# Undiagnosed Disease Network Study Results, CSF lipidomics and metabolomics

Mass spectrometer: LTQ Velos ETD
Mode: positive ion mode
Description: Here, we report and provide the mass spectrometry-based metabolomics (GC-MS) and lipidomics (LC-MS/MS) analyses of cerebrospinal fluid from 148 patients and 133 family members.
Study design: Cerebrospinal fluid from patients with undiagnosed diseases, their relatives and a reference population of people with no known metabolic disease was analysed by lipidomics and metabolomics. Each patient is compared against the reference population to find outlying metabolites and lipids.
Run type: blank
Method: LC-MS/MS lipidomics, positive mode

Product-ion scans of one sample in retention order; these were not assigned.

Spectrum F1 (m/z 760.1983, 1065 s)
429.0878|118  415.0345|20  371.1005|51  359.0279|105  355.0692|1000
341.0171|162  339.0397|15  299.0610|306  297.0816|45  285.0092|232
281.0507|471  266.9985|141  225.0425|158  223.0634|425  209.0113|16
207.0320|73  149.0446|40  147.0652|11

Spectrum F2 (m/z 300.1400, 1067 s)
283.2697|1000  272.1465|127  268.3179|117  264.1855|320  258.1328|189
254.2289|123  241.1092|113  240.1534|352  234.2822|107  227.1415|142
224.1979|165  219.9605|416  205.1421|242  195.2438|183  184.2139|102
130.1121|139  98.1051|153  84.1166|130

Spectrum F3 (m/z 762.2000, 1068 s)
431.0845|117  357.0668|778  356.0699|561  355.0692|1000  343.0151|127
341.0169|179  301.0584|181  300.0612|132  299.0607|405  287.0056|137
285.0091|341  283.0480|286  282.0507|199  281.0507|599  266.9987|193
225.0446|290  224.0634|199  223.0633|627

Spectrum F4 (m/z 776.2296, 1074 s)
764.2896|108  759.4776|254  758.6192|617  757.5778|363  741.4510|130
740.6396|255  731.9428|122  717.6800|173  716.5811|352  715.3947|243
713.8656|127  691.0424|1000  678.6356|96  639.9556|95  603.5016|108
601.5065|102  591.4016|141  540.1837|89

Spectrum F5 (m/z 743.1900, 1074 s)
727.9581|24  727.0235|1000  725.7020|123  724.6243|24  708.5017|13
707.4593|13  685.1840|20  683.5059|29  657.9856|27  653.1410|34
638.8560|124  637.4512|22  564.9783|71  564.1422|17  562.9221|18
491.1042|12  357.0493|14  221.0964|30

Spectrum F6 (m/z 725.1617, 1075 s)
475.0026|322  460.9504|505  415.0359|149  400.9837|194  359.0273|213
355.0694|139  344.9751|104  341.0168|312  299.0610|198  285.0104|80
281.0509|226  239.0947|272  225.0424|352  221.0839|1000  207.0316|157
167.0556|76  149.0445|873  147.0653|309

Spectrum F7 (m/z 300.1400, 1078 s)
283.2764|1000  282.1473|309  265.1166|63  258.1375|65  256.1080|47
245.1852|91  241.8739|185  240.9485|69  240.1962|41  208.1102|85
195.1075|33  188.1772|55  168.0794|120  151.8359|108  144.1051|91
140.0722|111  114.0280|60  106.0981|65

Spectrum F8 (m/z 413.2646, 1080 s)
396.2963|28  395.2715|124  381.3978|21  355.1299|21  353.1344|32
339.1122|31  328.8897|25  325.1971|23  302.1005|45  301.0960|1000
283.1860|34  280.7861|23  267.1278|30  222.9955|22  209.1149|23
189.0057|36  170.9325|61  122.9452|28

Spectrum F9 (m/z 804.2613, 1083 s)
786.7739|47  785.6271|58  769.1514|46  743.4308|59  741.1554|864
740.4633|243  725.1029|59  719.1498|99  519.1132|112  503.0726|1000
502.3712|83  445.0565|163  429.0679|511  371.1076|187  355.0862|251
341.0014|57  299.1464|47  281.0323|295

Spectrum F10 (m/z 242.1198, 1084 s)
225.1680|406  224.2534|1000  223.2304|122  200.1798|261  198.0755|94
197.1868|100  196.0886|372  184.1499|95  182.1154|573  164.8055|125
158.0803|93  156.8427|145  135.0691|124  128.1453|192  123.0756|102
114.1034|75  106.0301|127  81.1084|328

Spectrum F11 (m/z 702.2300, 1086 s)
361.0261|133  359.0253|134  357.0666|1000  356.0693|490  355.0693|766
343.0145|284  342.0188|122  341.0157|234  301.0581|145  300.0614|123
299.0602|172  285.0092|276  283.0478|204  282.0518|160  281.0512|342
266.9977|137  225.0435|176  223.0633|277

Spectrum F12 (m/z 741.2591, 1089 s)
656.9734|1000  561.1520|415  524.2800|420  451.8329|433  436.3466|448
412.6625|474  380.8957|464  345.8268|534  285.1526|427
